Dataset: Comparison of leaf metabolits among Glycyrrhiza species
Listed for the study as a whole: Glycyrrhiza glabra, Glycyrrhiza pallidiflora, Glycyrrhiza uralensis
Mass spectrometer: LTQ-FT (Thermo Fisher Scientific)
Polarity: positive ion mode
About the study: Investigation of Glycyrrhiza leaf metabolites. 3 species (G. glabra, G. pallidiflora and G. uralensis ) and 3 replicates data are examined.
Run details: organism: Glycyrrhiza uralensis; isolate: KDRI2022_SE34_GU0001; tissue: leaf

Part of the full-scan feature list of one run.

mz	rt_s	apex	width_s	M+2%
1123.595	2429	1.9e4	27	-
357.170	2431	4.8e4	10	-
308.003	2434	5.4e4	5	-
504.348	2434	2.2e4	8	-
397.201	2434	1.5e4	16	-
332.084	2435	6.5e4	4	-
371.103	2435	2.5e4	9	-
416.243	2435	1.6e4	12	-
316.058	2436	2.0e4	8	-
688.359	2438	1.7e4	13	-
653.355	2439	7.9e4	15	-
316.058	2439	4.6e4	7	-
939.357	2439	3.8e4	9	-
693.314	2439	2.5e4	13	-
529.302	2440	2.1e4	16	-
380.035	2441	8.2e4	16	-
693.336	2441	2.4e4	9	-
688.382	2441	1.9e4	9	-
569.274	2441	1.6e4	12	-
913.518	2445	6.9e4	8	-
935.500	2447	2.2e4	9	-
534.358	2448	9.2e4	9	-
315.152	2448	8.9e4	8	-
713.261	2448	6.1e4	9	-
315.163	2448	5.5e4	11	-
648.787	2448	5.4e4	7	-
639.338	2448	3.9e4	18	-
259.097	2448	3.5e4	8	-
657.349	2448	3.4e4	18	-
401.112	2448	3.3e4	8	-
692.354	2448	2.3e4	14	-
648.285	2449	4.1e4	7	-
551.283	2449	3.9e4	10	-
725.374	2449	2.8e4	14	-
383.113	2449	2.8e4	7	-
491.209	2449	2.5e4	7	-
697.309	2449	1.9e4	15	-
779.421	2452	5.2e4	8	-
397.201	2452	3.4e4	9	-
774.465	2452	2.8e4	11	-
379.191	2452	1.8e4	8	-
926.482	2454	3.8e4	17	-
271.188	2454	1.7e4	19	-
811.449	2456	6.0e4	10	-
415.212	2456	5.3e4	7	-
535.288	2456	2.5e4	7	-
329.142	2456	1.8e4	10	-
329.131	2456	1.6e4	7	-
309.998	2458	5.2e4	10	-
377.042	2458	3.4e4	6	-
437.194	2458	2.7e4	8	-
829.419	2458	1.9e4	7	-
1023.488	2458	1.9e4	8	-
373.129	2459	2.1e4	7	-
925.479	2461	7.5e4	18	-
920.524	2461	7.2e4	17	11
543.369	2461	1.7e4	11	-
713.260	2462	3.1e4	11	-
540.613	2462	2.7e4	19	-
867.476	2462	2.3e4	11	-
885.487	2462	2.1e4	15	-
705.422	2462	1.6e4	11	-
381.206	2463	4.0e4	10	-
788.481	2463	3.5e4	15	-
825.429	2463	2.7e4	8	-
469.354	2463	2.0e4	19	-
950.498	2463	1.8e4	10	-
380.033	2465	7.9e4	26	-
308.001	2465	6.6e4	32	10
793.436	2465	4.6e4	13	-
1046.550	2465	2.0e4	23	-
651.338	2465	2.0e4	10	-
235.177	2466	3.4e4	29	-
540.948	2466	2.3e4	19	-
399.206	2466	2.1e4	10	-
343.154	2466	1.5e4	16	-
269.081	2467	5.0e4	8	-
669.349	2467	4.4e4	12	-
901.482	2467	2.7e4	18	-
938.524	2467	2.6e4	21	-
941.415	2467	1.5e4	22	-
1083.580	2470	6.0e4	12	18
779.421	2470	5.8e4	18	-
1084.043	2470	2.6e4	10	-
1105.522	2472	9.6e4	12	20
937.482	2472	5.6e4	12	-
541.772	2472	2.6e4	11	-
851.406	2472	2.4e4	11	-
311.995	2472	2.3e4	45	-
269.076	2472	2.0e4	11	-
309.998	2475	6.0e4	33	-
317.066	2475	5.5e4	12	-
378.025	2475	1.9e4	10	-
325.144	2475	1.7e4	10	-
814.454	2477	7.6e4	14	17
593.289	2477	4.4e4	30	-
421.199	2477	2.5e4	10	-
235.183	2477	2.0e4	19	-
591.207	2477	1.8e4	8	-
937.522	2478	7.1e4	21	-
